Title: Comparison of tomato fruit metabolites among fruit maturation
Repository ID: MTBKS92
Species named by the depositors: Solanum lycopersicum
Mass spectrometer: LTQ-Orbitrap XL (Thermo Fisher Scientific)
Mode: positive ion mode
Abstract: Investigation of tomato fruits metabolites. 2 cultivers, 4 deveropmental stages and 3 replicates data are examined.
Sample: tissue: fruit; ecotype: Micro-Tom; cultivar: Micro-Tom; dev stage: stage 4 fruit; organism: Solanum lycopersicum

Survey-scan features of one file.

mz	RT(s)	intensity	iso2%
1081.542	1524	3.8e4	-
533.277	1524	3.5e4	-
189.759	1524	3.5e4	-
541.791	1525	2.3e5	-
119.452	1525	1.6e5	-
1083.065	1525	1.5e5	-
1065.610	1525	1.3e5	-
993.035	1525	1.0e5	-
326.116	1525	8.9e4	-
1065.434	1525	8.7e4	-
460.272	1525	8.4e4	-
984.518	1525	7.0e4	-
1092.003	1525	6.5e4	-
1093.509	1525	5.9e4	-
100.389	1525	5.8e4	-
1097.533	1525	5.6e4	-
578.351	1525	5.1e4	-
1100.527	1525	4.9e4	-
1002.052	1525	4.5e4	-
336.202	1525	4.3e4	-
719.021	1525	4.3e4	-
189.745	1525	4.2e4	-
189.730	1525	3.9e4	-
198.075	1525	3.9e4	-
141.091	1525	3.8e4	-
578.290	1525	3.7e4	-
578.217	1525	3.7e4	-
189.762	1525	3.5e4	-
578.276	1525	3.4e4	-
198.833	1525	3.4e4	-
119.340	1527	2.4e5	-
266.388	1527	1.3e5	-
1066.456	1527	1.0e5	-
198.840	1527	8.0e4	-
266.638	1527	7.7e4	-
118.729	1527	7.3e4	-
417.336	1527	7.2e4	-
388.175	1527	6.6e4	-
100.279	1527	6.4e4	-
920.522	1527	5.8e4	-
1103.036	1527	4.7e4	-
1227.601	1527	4.6e4	-
309.987	1527	4.5e4	-
189.755	1527	4.0e4	-
189.713	1527	3.9e4	-
472.244	1527	3.8e4	-
189.724	1527	3.7e4	-
189.773	1527	3.7e4	-
1087.530	1527	3.7e4	-
1066.411	1527	3.5e4	-
1101.637	1527	3.5e4	-
1103.092	1529	1.4e5	-
1065.421	1529	9.6e4	-
1065.448	1529	7.2e4	-
1065.395	1529	6.9e4	-
1065.360	1529	6.7e4	-
1066.683	1529	5.4e4	-
1065.333	1529	4.8e4	-
1066.665	1529	4.7e4	-
578.169	1529	3.8e4	-
578.089	1529	3.7e4	-
1065.786	1529	3.7e4	-
1065.477	1530	1.3e5	-
1077.526	1530	7.5e4	-
568.761	1530	5.8e4	-
289.092	1530	5.7e4	-
464.230	1530	5.7e4	-
903.467	1530	5.4e4	-
1011.547	1530	4.8e4	-
1094.078	1530	4.7e4	-
1065.316	1530	4.4e4	-
120.286	1530	4.3e4	-
452.251	1530	4.2e4	-
189.727	1530	4.1e4	-
189.741	1530	3.9e4	-
189.748	1530	3.7e4	-
197.117	1530	3.4e4	-
122.343	1532	2.5e5	-
1078.530	1532	7.8e4	-
1091.580	1532	6.2e4	-
1066.653	1532	4.9e4	-
578.248	1532	4.3e4	-
392.228	1532	4.2e4	-
556.263	1532	4.0e4	-
1119.532	1532	3.7e4	-
189.752	1532	3.6e4	-
189.720	1532	3.4e4	-
723.351	1532	3.4e4	-
559.733	1533	1.8e5	-
1085.575	1533	1.5e5	-
1084.071	1533	1.2e5	-
1093.008	1533	1.1e5	-
583.240	1533	8.8e4	-
599.415	1533	7.9e4	-
1098.035	1533	6.2e4	-
575.755	1533	6.0e4	-
1059.055	1533	5.9e4	-
189.738	1533	5.6e4	-
1077.069	1533	5.4e4	-
578.205	1533	5.2e4	-
122.511	1533	5.1e4	-
553.268	1533	4.5e4	-
1100.643	1533	4.3e4	-
189.717	1533	3.7e4	-
1095.546	1533	3.5e4	-
198.076	1533	3.4e4	-
578.177	1533	3.4e4	-
885.457	1533	3.4e4	-
560.237	1535	2.1e5	-
561.256	1535	2.0e5	-
542.292	1535	1.3e5	-
1119.031	1535	6.2e4	-
542.794	1535	3.9e4	-
327.319	1535	3.8e4	-
1100.651	1535	3.8e4	-
443.228	1535	3.8e4	-
555.260	1536	2.0e5	-
1068.072	1536	1.7e5	-
114.951	1536	1.5e5	-
517.780	1536	1.2e5	-
740.458	1536	1.2e5	-
568.259	1536	8.0e4	-
487.166	1536	6.8e4	-
872.501	1536	6.1e4	-
619.208	1536	6.0e4	-
101.060	1536	3.4e4	-
436.754	1538	1.3e5	-
685.307	1538	8.1e4	-
115.062	1538	6.3e4	-
451.759	1538	5.8e4	-
327.312	1538	4.7e4	-
561.240	1538	4.6e4	-
334.186	1538	4.4e4	-
569.242	1538	4.1e4	-
528.771	1538	3.8e4	-
536.758	1538	3.6e4	-
540.309	1540	4.5e4	-
459.264	1543	4.5e4	-
414.337	1543	3.4e4	-
576.389	1544	1.0e5	-
555.296	1546	4.2e4	-
100.279	1548	2.5e5	-
100.391	1548	1.2e5	-
636.411	1548	6.0e4	-
370.733	1548	5.5e4	-
1136.685	1548	3.5e4	-
1001.548	1550	7.4e4	-
212.164	1551	6.4e4	-
230.175	1553	1.0e5	-
1047.537	1553	5.3e4	-
1086.082	1553	4.3e4	-
1070.575	1555	1.8e5	22
740.370	1559	4.1e4	-
680.400	1561	9.9e4	-
577.291	1561	6.7e4	-
1136.549	1563	4.3e4	-
1102.699	1565	1.3e5	-
909.362	1569	1.8e5	-
909.612	1569	1.8e5	-
909.111	1569	8.4e4	-
346.222	1569	3.4e4	-
740.458	1571	2.5e5	-
844.381	1571	1.9e5	10
533.301	1571	4.1e4	-
1048.569	1571	4.0e4	-
205.143	1571	3.4e4	-
1019.559	1573	7.0e4	-
100.500	1573	6.6e4	-
100.389	1574	1.4e5	-
938.532	1574	1.3e5	-
1033.558	1580	6.2e4	-
597.160	1580	3.9e4	-
988.423	1582	5.4e4	-
811.266	1582	3.4e4	-
1024.406	1587	8.6e4	-
1024.155	1587	6.0e4	-
758.381	1587	5.2e4	-
1023.904	1587	3.6e4	-
1046.553	1589	3.9e4	-
163.039	1591	1.1e5	-
661.155	1591	5.4e4	-
590.405	1591	5.0e4	-
532.293	1591	4.1e4	-
1374.351	1591	3.7e4	-
216.196	1592	5.6e4	-
379.573	1592	5.1e4	-
685.307	1592	4.0e4	-
1348.675	1596	4.7e4	-
713.447	1596	3.7e4	-
805.329	1600	6.2e4	-
748.302	1600	4.8e4	-
177.034	1600	4.0e4	-
235.184	1602	5.9e4	-
523.254	1602	4.8e4	-
235.175	1602	4.6e4	-
823.340	1604	1.2e5	10
1118.723	1609	2.3e5	-
1139.652	1609	4.2e4	-
195.088	1611	2.2e5	-
899.463	1613	9.2e4	19
